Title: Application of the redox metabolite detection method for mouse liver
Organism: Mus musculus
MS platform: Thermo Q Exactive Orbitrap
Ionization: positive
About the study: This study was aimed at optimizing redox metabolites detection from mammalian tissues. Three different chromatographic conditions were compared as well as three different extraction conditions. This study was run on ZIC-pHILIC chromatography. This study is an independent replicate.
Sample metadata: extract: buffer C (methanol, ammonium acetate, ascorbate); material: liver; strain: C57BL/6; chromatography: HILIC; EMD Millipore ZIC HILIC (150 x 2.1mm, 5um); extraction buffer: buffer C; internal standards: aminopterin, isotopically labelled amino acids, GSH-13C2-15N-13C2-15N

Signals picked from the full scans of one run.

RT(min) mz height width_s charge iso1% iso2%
0.09 74.096 9.2e7 15 - - -
0.32 130.159 2.3e6 6 - - -
0.39 74.096 5.2e7 5 1 0 -
0.44 74.096 6.4e7 18 1 0 -
0.59 114.091 7.6e5 14 - - -
0.64 130.159 2.9e6 20 - - -
0.69 74.096 4.1e7 18 - - -
0.74 74.096 3.8e7 8 - - -
0.82 114.091 7.6e5 9 - - -
0.94 74.097 3.5e7 9 - - -
1.20 130.159 3.9e6 38 - - -
1.27 74.096 2.7e7 27 - - -
1.27 102.128 7.9e5 6 - - -
1.52 74.096 2.0e7 11 - - -
1.65 74.096 1.8e7 6 - - -
1.72 74.096 1.8e7 13 - - -
1.72 912.574 5.6e5 6 - - -
1.72 866.589 4.2e5 6 - - -
1.72 864.573 3.3e5 6 - - -
1.75 385.273 1.6e6 7 1 24 -
1.75 836.542 1.2e6 7 1 53 -
1.75 627.534 1.2e6 7 1 40 -
1.75 339.289 1.1e6 7 1 24 -
1.75 838.556 7.1e5 7 1 46 27
1.75 884.542 6.9e5 9 1 76 -
1.75 808.511 6.6e5 7 1 53 -
1.75 337.273 6.4e5 7 1 20 -
1.75 577.519 6.1e5 6 1 44 -
1.75 887.563 5.3e5 7 1 59 20
1.75 89.616 5.0e5 13 - - -
1.75 784.512 4.5e5 7 1 58 -
1.75 876.558 4.4e5 9 1 50 32
1.75 810.525 3.8e5 9 1 34 -
1.75 575.503 3.7e5 7 1 46 -
1.75 86.949 3.5e5 18 - - -
1.77 904.589 1.2e6 7 1 48 24
1.77 812.544 9.9e5 7 1 53 24
1.77 599.503 4.6e5 9 - - -
1.77 930.425 3.8e5 9 1 73 -
1.80 764.521 5.6e6 12 1 53 -
1.80 740.522 2.4e6 18 1 43 -
1.80 790.536 1.4e6 12 1 53 -
1.80 792.551 9.4e5 18 1 55 -
1.80 762.506 5.6e5 12 1 57 -
1.80 531.407 5.6e5 9 1 26 -
1.82 768.552 1.8e6 18 1 49 -
1.82 854.567 1.0e6 12 1 67 -
1.82 738.506 8.6e5 10 1 48 -
1.82 90.066 4.0e5 6 - - -
1.82 818.567 3.3e5 10 1 45 -
1.85 806.568 8.6e7 16 1 51 30
1.85 782.568 8.1e7 16 1 50 -
1.85 810.599 1.6e7 22 1 49 22
1.85 780.552 1.2e7 15 1 47 -
1.85 832.583 1.2e7 15 1 49 -
1.85 834.599 8.9e6 16 1 48 19
1.85 804.552 5.8e6 15 1 46 -
1.85 84.284 4.1e6 16 - - -
1.85 830.568 4.1e6 12 1 51 -
1.85 84.283 3.7e6 9 - - -
1.85 89.618 2.8e6 15 - - -
1.85 86.952 2.5e6 16 - - -
1.85 89.617 2.5e6 16 - - -
1.85 86.950 2.3e6 15 - - -
1.85 84.396 1.8e6 12 - - -
1.85 84.395 1.6e6 7 - - -
1.85 89.730 1.3e6 15 - - -
1.85 89.728 1.2e6 15 - - -
1.85 778.536 1.1e6 13 1 51 -
1.85 754.537 1.0e6 15 1 58 -
1.85 716.521 8.9e5 18 1 36 23
1.85 746.567 8.0e5 19 1 49 11
1.85 770.566 7.9e5 16 1 43 -
1.85 820.583 5.8e5 16 1 66 -
1.85 794.565 5.4e5 10 1 49 -
1.85 828.553 5.2e5 16 1 59 -
1.85 89.842 4.9e5 18 - - -
1.85 84.061 4.7e5 16 - - -
1.85 84.507 4.3e5 21 - - -
1.85 768.588 3.8e5 15 1 64 -
1.85 89.840 3.5e5 13 - - -
1.85 87.173 3.4e5 16 - - -
1.87 758.568 1.2e8 21 1 47 -
1.87 784.582 3.3e7 16 1 43 -
1.87 786.599 1.8e7 25 1 49 -
1.87 756.552 1.5e7 16 1 50 -
1.87 732.553 8.5e6 21 1 42 -
1.87 730.537 2.0e6 15 1 46 -
1.87 184.073 1.3e6 28 - - -
1.87 87.063 1.3e6 15 - - -
1.87 87.062 1.1e6 13 - - -
1.87 84.509 9.8e5 25 - - -
1.87 772.583 9.0e5 22 1 58 -
1.87 744.554 8.5e5 19 1 73 -
1.87 796.582 8.1e5 16 1 42 -
1.87 87.176 7.6e5 16 - - -
1.87 742.536 7.3e5 18 1 43 -
1.87 794.604 5.7e5 15 1 49 -
1.87 338.341 5.4e5 13 - - -
1.87 87.399 4.5e5 25 - - -
1.87 84.620 4.4e5 19 - - -
1.87 87.287 3.8e5 16 - - -
1.87 84.059 3.7e5 16 - - -
1.87 759.499 3.4e5 15 - - -
1.90 536.165 4.0e5 18 - - -
1.90 422.320 3.4e5 12 - - -
1.92 393.285 4.0e6 12 1 26 -
1.92 125.000 3.3e5 31 - - -
1.95 74.096 1.2e7 7 - - -
1.95 376.259 1.5e6 13 1 19 -
1.97 84.285 3.7e6 18 - - -
1.97 703.574 3.4e6 24 1 44 14
1.97 734.568 3.4e6 24 1 47 13
1.97 788.608 2.7e6 28 1 30 -
1.97 449.348 2.6e6 13 1 25 4
1.97 84.396 1.6e6 16 - - -
1.97 421.317 1.4e6 13 - - -
1.97 814.624 4.3e5 25 - - -
1.97 706.537 4.0e5 15 - - -
1.97 84.507 3.3e5 33 - - -
2.00 526.293 1.5e6 15 1 29 -
2.00 483.327 4.4e5 19 - - -
2.00 621.302 4.0e5 13 1 37 -
2.00 601.334 3.4e5 15 - - -
2.02 502.292 1.4e6 15 1 34 -
2.02 454.388 1.3e6 15 1 27 -
2.02 361.273 6.7e5 12 1 27 -
2.05 583.323 4.5e5 15 - - -
2.07 568.339 4.3e6 15 1 36 8
2.07 228.195 1.7e6 18 1 15 -
2.07 546.356 1.6e6 13 1 30 -
2.07 480.308 1.5e6 13 1 30 -
2.07 552.403 5.2e5 18 1 33 -
2.07 424.342 4.6e5 12 1 25 -
2.07 538.387 4.3e5 13 1 41 -
2.07 550.387 4.2e5 13 1 26 -
2.07 87.061 4.0e5 12 - - -
2.07 273.253 3.9e5 15 - - -
2.10 524.371 2.9e7 15 1 28 5
2.10 74.096 1.6e7 24 - - -
2.10 522.355 1.3e7 15 1 30 -
2.10 544.339 6.5e6 15 1 31 -
2.10 482.324 2.0e6 16 - - -
2.10 426.357 1.9e6 16 1 31 -
2.10 130.159 1.4e6 48 - - -
2.10 542.323 4.8e5 10 - - -
2.10 478.292 4.8e5 15 1 34 -
2.10 331.204 4.4e5 10 - - -
2.10 500.304 4.4e5 10 - - -
2.10 482.294 4.0e5 12 - - -
2.12 520.339 1.5e7 15 1 28 -
2.12 400.341 1.6e6 16 1 29 -
2.12 428.373 1.3e6 16 1 35 -
2.12 510.355 9.0e5 18 1 29 -
2.12 464.282 5.0e5 12 1 38 -
2.12 89.730 4.1e5 13 - - -
2.15 496.339 7.6e7 15 1 26 4
2.15 454.292 3.4e6 16 1 20 -
2.15 494.324 2.4e6 13 1 26 -
2.15 518.322 1.1e6 13 1 25 -
2.15 252.078 6.4e5 10 - - -
2.15 251.121 5.1e5 9 - - -
2.15 371.326 4.0e5 15 - - -
2.17 414.131 1.6e6 10 1 18 28
2.17 220.088 1.5e6 13 1 16 30
2.17 398.326 4.4e5 16 - - -
2.19 238.099 3.4e8 13 1 14 32
2.19 239.097 1.5e6 13 - - -
2.19 241.093 3.8e5 13 - - -
2.22 235.090 2.4e6 13 1 12 -
2.22 531.310 9.6e5 12 1 24 -
2.22 514.283 4.6e5 12 - - -
2.22 813.683 3.6e5 27 - - -
2.24 597.364 5.4e5 10 1 27 -
2.24 244.190 5.2e5 10 - - -
2.24 226.180 4.8e5 10 - - -
2.24 216.195 4.3e5 10 - - -
2.24 382.295 3.8e5 15 - - -
2.27 163.031 5.9e5 18 - - -
2.27 166.042 5.2e5 18 - - -
2.29 125.015 1.3e7 15 1 7 30
2.29 533.325 3.2e6 12 1 31 -
2.29 343.295 1.6e6 12 1 22 -
2.29 480.278 1.1e6 12 1 32 -
2.29 206.073 9.2e5 12 1 20 33
2.29 226.076 8.1e5 10 - - -
2.29 498.288 7.7e5 13 1 27 -
2.29 115.054 4.2e5 10 - - -
2.29 462.267 4.0e5 9 - - -
2.29 227.078 3.3e5 10 - - -
2.32 224.083 1.9e8 12 1 13 33
2.32 207.057 3.1e7 12 1 13 30
2.32 179.062 7.0e6 13 1 12 29
2.32 400.115 2.6e6 9 1 23 34
2.32 222.068 1.5e6 12 1 13 48
2.32 516.299 1.3e6 12 1 26 -
2.32 114.091 9.5e5 130 - - -
2.32 225.081 7.9e5 10 - - -
2.32 300.289 5.7e5 16 - - -
2.32 189.046 5.3e5 15 - - -
2.32 226.071 4.8e5 7 - - -
2.32 165.010 4.7e5 12 - - -
2.32 226.069 4.4e5 9 - - -
2.34 254.094 7.9e6 19 1 17 31
2.34 223.052 9.4e5 19 - - -
2.37 253.100 1.9e6 10 1 12 68
2.37 413.147 6.2e5 7 - - -
2.39 251.085 6.9e5 10 - - -
2.39 188.074 3.9e5 6 - - -
2.42 74.096 1.3e7 25 - - -
2.42 315.264 5.5e5 7 - - -
2.42 230.138 3.7e5 6 - - -
2.44 416.110 6.8e6 6 1 21 30
2.44 430.126 1.7e6 6 1 18 33
2.44 314.232 8.2e5 6 - - -
2.44 619.163 4.8e5 15 1 34 -
2.44 461.168 4.5e5 7 - - -
2.44 181.079 4.1e5 12 - - -
2.44 225.049 3.8e5 18 - - -
2.44 231.170 3.4e5 7 - - -
2.47 288.216 1.2e6 7 1 21 -
2.47 239.148 7.4e5 6 - - -
2.47 192.159 5.6e5 6 - - -
2.49 243.079 7.9e5 16 - - -
2.49 287.232 5.8e5 6 1 16 -
2.52 205.041 4.6e5 15 1 14 28
2.54 240.078 1.9e7 18 1 12 31
2.57 195.057 6.8e5 13 1 18 35
2.57 209.073 5.8e5 18 1 16 25
2.57 226.099 3.8e5 15 1 18 34
2.57 177.046 3.8e5 16 - - -
2.57 254.058 3.4e5 22 - - -
2.59 237.105 4.8e6 16 1 11 -
2.59 195.123 1.8e6 13 1 9 -
2.59 221.106 7.3e5 16 - - -
2.64 221.111 6.7e7 19 1 13 4
2.64 242.094 7.2e5 19 1 15 -
2.64 252.078 5.0e5 21 - - -
2.67 222.109 4.6e5 16 - - -
2.77 238.063 1.5e6 18 1 14 34
2.89 151.096 1.9e6 12 1 7 -
2.89 168.123 4.7e5 12 - - -
2.89 402.131 3.7e5 21 1 22 31
2.92 74.096 1.2e7 12 - - -
2.92 260.185 4.7e6 18 1 15 1
2.92 130.086 3.8e5 17 - - -
2.99 432.122 3.5e5 31 1 24 -
3.02 130.159 1.3e6 31 - - -
3.02 430.126 1.1e6 31 - - -
3.02 316.211 4.8e5 19 1 16 -
3.04 74.096 1.1e7 21 - - -
3.12 544.457 8.5e5 212 - - -
3.17 572.488 3.4e5 212 - - -
3.22 123.055 1.8e8 13 1 0 -
3.22 124.059 1.2e7 13 1 3 -
3.22 154.050 5.2e5 15 1 13 -
3.27 153.066 2.5e6 18 1 9 -
3.27 416.110 2.3e6 25 1 20 34
3.27 114.091 8.0e5 195 - - -
3.27 123.091 3.3e5 13 - - -
3.32 246.170 3.7e6 18 1 12 -
3.37 136.062 4.9e5 20 - - -
3.39 250.093 1.2e7 17 1 11 1
3.44 74.096 9.3e6 12 - - -
3.44 427.117 3.4e5 20 1 24 -
3.52 139.050 3.4e5 17 - - -
3.54 130.159 1.4e6 35 - - -
3.54 121.040 4.5e5 17 - - -
3.57 74.096 9.6e6 6 - - -
3.57 231.072 5.2e5 17 1 11 -
3.67 413.137 8.1e5 24 1 20 -
3.72 377.145 3.5e5 21 1 18 -
3.87 232.149 3.4e5 20 - - -
3.89 232.154 3.8e7 21 1 12 1
3.94 150.112 7.5e5 18 - - -
3.97 144.982 5.7e5 172 - - -
3.97 436.342 3.6e5 215 - - -
3.97 212.103 3.5e5 27 1 10 -
3.99 311.164 3.4e5 231 - - -
4.02 172.097 5.5e5 24 1 11 -
4.17 276.180 5.7e5 24 1 16 -
4.17 251.077 5.2e5 20 - - -
4.17 268.104 4.6e5 21 1 13 -
4.17 137.046 4.1e5 23 1 7 -
4.20 217.118 3.8e5 24 1 11 -
4.22 74.096 6.4e6 15 - - -
4.30 220.118 2.8e6 23 1 10 1
4.30 180.087 3.3e5 36 - - -
4.32 74.096 6.4e6 6 - - -
4.40 136.062 3.4e6 9 - - -
4.52 136.062 4.3e6 14 1 6 -
4.65 74.096 6.3e6 29 - - -
4.67 416.110 5.3e5 27 - - -
4.70 166.086 7.8e6 8 - - -
4.75 218.139 1.2e7 21 1 10 1
4.75 114.066 2.1e6 20 1 5 -
4.85 141.066 1.5e6 26 1 7 -
4.87 166.086 1.8e7 15 1 9 -
4.87 413.137 1.1e6 23 1 20 4
4.87 234.077 3.7e5 18 - - -
4.90 120.081 1.1e7 20 1 9 -
4.90 129.105 4.6e5 21 - - -
4.95 176.113 8.6e5 21 - - -
4.97 158.118 1.0e7 21 1 9 -
5.05 159.028 1.3e6 8 - - -
5.07 276.180 1.5e6 21 1 14 -
5.10 252.053 3.3e5 30 1 8 -
5.20 148.060 3.7e5 50 1 10 -
5.22 137.046 2.8e7 21 1 6 -
5.22 182.104 1.4e6 21 1 7 -
5.22 138.043 4.1e5 20 - - -
5.25 159.028 2.5e6 12 - - -
5.33 74.096 6.7e6 56 - - -
5.33 175.002 6.7e5 26 1 7 8
5.33 295.066 6.4e5 21 1 12 -
5.35 159.028 3.2e6 9 1 6 -
5.35 86.096 8.4e5 6 - - -
5.40 132.102 4.6e6 8 - - -
5.45 144.102 1.2e7 9 - - -
5.58 144.102 1.6e7 14 1 8 -
5.58 262.165 1.0e6 24 - - -
5.63 139.119 3.7e5 20 - - -
5.65 132.102 1.0e7 20 1 6 -
5.65 86.096 3.0e6 23 1 5 -
5.70 130.159 1.4e6 110 - - -
5.80 130.159 1.5e6 33 - - -
5.83 119.090 3.4e6 6 - - -
5.83 313.052 3.4e5 24 - - -
5.88 162.076 1.5e6 22 1 8 -
5.90 204.123 1.2e8 19 1 10 1
5.90 198.087 5.2e6 10 1 9 -
5.90 219.097 1.3e6 12 1 9 -
5.90 314.145 1.0e6 21 - - -
5.90 410.104 6.9e5 9 1 17 12
5.90 362.217 4.9e5 10 1 21 -
5.90 575.124 4.6e5 16 - - -
5.90 205.121 3.2e5 13 - - -
5.93 308.047 5.0e5 28 - - -
5.93 138.043 4.9e5 22 - - -
5.93 85.028 4.7e5 19 - - -
5.95 137.046 3.6e7 13 1 0 -
5.95 86.096 2.4e6 7 - - -
5.97 269.088 1.0e7 21 1 11 -
5.97 559.150 2.5e6 16 1 27 6
5.97 138.049 2.2e6 19 - - -
5.97 118.081 1.9e6 16 - - -
5.97 118.080 6.7e5 7 - - -
5.97 141.066 5.2e5 10 - - -
6.00 291.070 9.9e6 28 1 10 1
6.00 307.043 4.0e6 30 - - -
6.00 321.202 8.3e5 13 1 14 -
6.00 537.169 4.6e5 15 - - -
6.00 359.103 4.6e5 16 - - -
6.02 118.094 4.4e5 13 - - -
6.02 118.077 4.3e5 10 - - -
6.05 118.082 2.8e6 12 - - -
6.05 118.092 1.3e6 21 - - -
6.05 118.080 1.0e6 18 - - -
6.07 150.058 3.4e6 9 - - -
6.07 130.050 1.7e6 7 - - -
6.10 118.086 4.0e8 19 1 0 -
6.10 119.090 2.3e7 19 1 2 1
6.10 235.165 3.9e6 15 1 11 -
6.10 140.068 4.2e5 16 - - -
6.12 257.147 1.0e6 15 1 15 -
6.15 150.058 3.8e6 12 1 6 5
6.15 118.090 2.1e6 21 - - -
6.15 118.053 8.5e5 13 - - -
6.17 133.032 9.5e5 19 - - -
6.17 156.072 6.0e5 16 - - -
6.20 188.071 4.0e6 19 1 12 -
6.20 205.097 3.6e6 19 1 12 -
6.20 118.083 1.8e6 7 1 6 -
6.22 189.087 7.1e6 16 1 8 1
6.22 130.050 3.3e6 15 1 6 -
6.22 172.060 1.3e6 15 1 9 -
6.25 211.069 1.8e6 15 1 8 -
6.27 248.149 1.6e7 19 1 11 1
6.27 234.145 4.3e5 16 - - -
6.37 139.050 5.2e5 18 1 9 -
6.45 74.096 5.9e6 21 - - -
6.47 157.061 3.7e6 8 - - -
6.55 138.055 8.5e6 21 1 7 -
6.55 157.061 4.5e6 9 1 6 1
6.57 276.195 5.5e5 365 - - -
6.72 261.144 4.6e5 17 1 11 -
6.80 204.134 9.7e5 21 1 11 -
6.83 74.096 5.7e6 18 - - -
6.83 130.159 1.1e6 29 - - -
6.88 104.071 3.6e6 12 1 5 -
6.93 148.097 4.8e5 21 - - -
6.93 127.050 3.7e5 18 - - -
6.95 74.096 6.2e6 15 - - -
7.03 170.093 3.8e6 11 1 7 -
7.03 302.160 5.7e5 17 - - -
7.05 124.087 4.4e5 26 - - -
7.05 368.094 3.8e5 17 1 16 8
7.08 304.175 5.1e6 15 1 14 2
7.08 130.086 1.2e6 33 1 7 -
7.10 74.096 5.9e6 11 - - -
